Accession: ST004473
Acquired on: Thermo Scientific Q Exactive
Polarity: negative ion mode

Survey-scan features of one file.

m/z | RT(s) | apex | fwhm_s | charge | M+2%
294.029 | 653 | 1.1e5 | 17 | - | -
134.865 | 653 | 7.8e4 | 20 | - | -
134.973 | 653 | 7.1e4 | 27 | - | -
291.066 | 653 | 6.3e4 | 11 | - | -
222.016 | 653 | 6.1e4 | 24 | - | -
232.013 | 653 | 5.6e4 | 17 | - | -
190.040 | 653 | 5.4e4 | 18 | - | -
274.061 | 653 | 5.1e4 | 18 | - | -
123.902 | 654 | 4.2e5 | 20 | - | -
129.092 | 654 | 3.4e5 | 170 | - | -
125.900 | 654 | 1.9e5 | 21 | - | -
130.040 | 654 | 1.9e5 | 14 | - | -
289.071 | 654 | 1.3e5 | 14 | - | -
125.899 | 654 | 1.3e5 | 21 | - | -
145.051 | 654 | 8.8e4 | 23 | - | -
214.049 | 654 | 7.3e4 | 16 | - | -
534.152 | 654 | 6.3e4 | 20 | - | -
161.045 | 654 | 6.3e4 | 14 | - | -
254.107 | 654 | 6.0e4 | 8 | - | -
148.952 | 654 | 5.7e4 | 131 | - | -
134.866 | 654 | 4.9e4 | 20 | - | -
262.029 | 654 | 4.9e4 | 17 | - | -
258.083 | 654 | 4.6e4 | 20 | - | -
187.061 | 654 | 4.5e4 | 15 | - | -
164.035 | 654 | 4.3e4 | 47 | - | -
141.056 | 654 | 4.2e4 | 104 | - | -
95.980 | 656 | 2.4e5 | 75 | - | -
85.029 | 656 | 1.5e5 | 33 | - | -
158.127 | 656 | 8.6e4 | 95 | - | -
114.937 | 656 | 7.5e4 | 21 | - | -
147.946 | 656 | 4.6e4 | 21 | - | -
122.967 | 656 | 4.2e4 | 33 | - | -
126.905 | 657 | 4.2e5 | 69 | - | -
76.970 | 657 | 4.0e5 | 71 | - | -
112.052 | 657 | 3.5e5 | 11 | - | -
117.116 | 657 | 1.5e5 | 18 | - | -
225.015 | 657 | 1.1e5 | 20 | - | -
116.059 | 657 | 8.0e4 | 11 | - | -
238.067 | 657 | 6.1e4 | 13 | - | -
114.056 | 657 | 5.8e4 | 40 | - | -
276.932 | 657 | 3.8e4 | 23 | - | -
198.954 | 659 | 6.8e4 | 84 | - | -
130.134 | 661 | 1.7e5 | 9 | - | -
211.000 | 661 | 8.8e4 | 48 | - | -
96.985 | 661 | 5.0e4 | 70 | - | -
155.083 | 661 | 4.8e4 | 13 | - | -
96.977 | 663 | 1.5e5 | 74 | - | -
116.087 | 663 | 1.4e5 | 7 | - | -
157.098 | 663 | 9.1e4 | 16 | - | -
225.052 | 663 | 4.9e4 | 14 | - | -
176.984 | 664 | 9.2e4 | 68 | - | -
173.958 | 664 | 4.5e4 | 50 | - | -
131.035 | 666 | 2.8e5 | 13 | - | -
232.979 | 666 | 5.4e4 | 75 | - | -
166.957 | 666 | 4.5e4 | 26 | - | -
154.947 | 667 | 2.7e5 | 74 | - | -
204.971 | 667 | 2.0e5 | 34 | - | -
294.904 | 667 | 4.9e4 | 23 | - | -
116.062 | 669 | 6.8e4 | 9 | - | -
136.892 | 670 | 3.4e5 | 6 | - | -
92.928 | 670 | 2.3e5 | 9 | - | -
116.972 | 670 | 1.3e5 | 24 | - | -
135.895 | 670 | 1.1e5 | 6 | - | -
98.967 | 670 | 8.3e4 | 6 | - | -
94.951 | 670 | 7.4e4 | 51 | - | -
74.962 | 670 | 5.5e4 | 20 | - | -
180.926 | 670 | 5.4e4 | 31 | - | -
132.900 | 670 | 5.3e4 | 10 | - | -
156.965 | 670 | 4.2e4 | 23 | - | -
101.981 | 671 | 5.3e4 | 41 | - | -
172.958 | 673 | 4.4e5 | 73 | - | -
181.009 | 673 | 3.1e5 | 40 | - | -
162.960 | 673 | 2.9e5 | 29 | - | -
188.939 | 673 | 1.8e5 | 26 | - | -
204.913 | 673 | 5.6e4 | 26 | - | -
228.932 | 674 | 1.7e5 | 29 | - | -
183.005 | 674 | 1.0e5 | 74 | - | -
270.943 | 674 | 8.8e4 | 31 | - | -
143.991 | 674 | 7.9e4 | 27 | - | -
95.010 | 674 | 6.3e4 | 9 | - | -
182.989 | 674 | 5.6e4 | 26 | - | -
112.052 | 676 | 3.5e5 | 34 | - | -
116.111 | 676 | 1.8e5 | 9 | - | -
286.974 | 676 | 6.0e4 | 41 | - | -
310.935 | 676 | 4.3e4 | 19 | - | -
145.051 | 677 | 1.1e5 | 16 | - | -
246.981 | 677 | 1.0e5 | 41 | - | -
141.092 | 677 | 7.0e4 | 207 | - | -
236.953 | 680 | 7.1e4 | 13 | - | -
117.038 | 682 | 1.7e5 | 4 | - | -
116.035 | 682 | 5.3e4 | 13 | - | -
367.028 | 682 | 4.0e4 | 7 | - | -
122.045 | 683 | 2.2e5 | 6 | - | -
283.998 | 683 | 5.1e4 | 11 | - | -
283.007 | 683 | 4.1e4 | 7 | - | -
475.134 | 684 | 1.6e5 | 18 | - | -
251.048 | 684 | 1.0e5 | 39 | - | -
236.971 | 684 | 4.1e4 | 33 | - | -
115.921 | 684 | 4.1e4 | 14 | - | -
114.992 | 684 | 4.0e4 | 14 | - | -
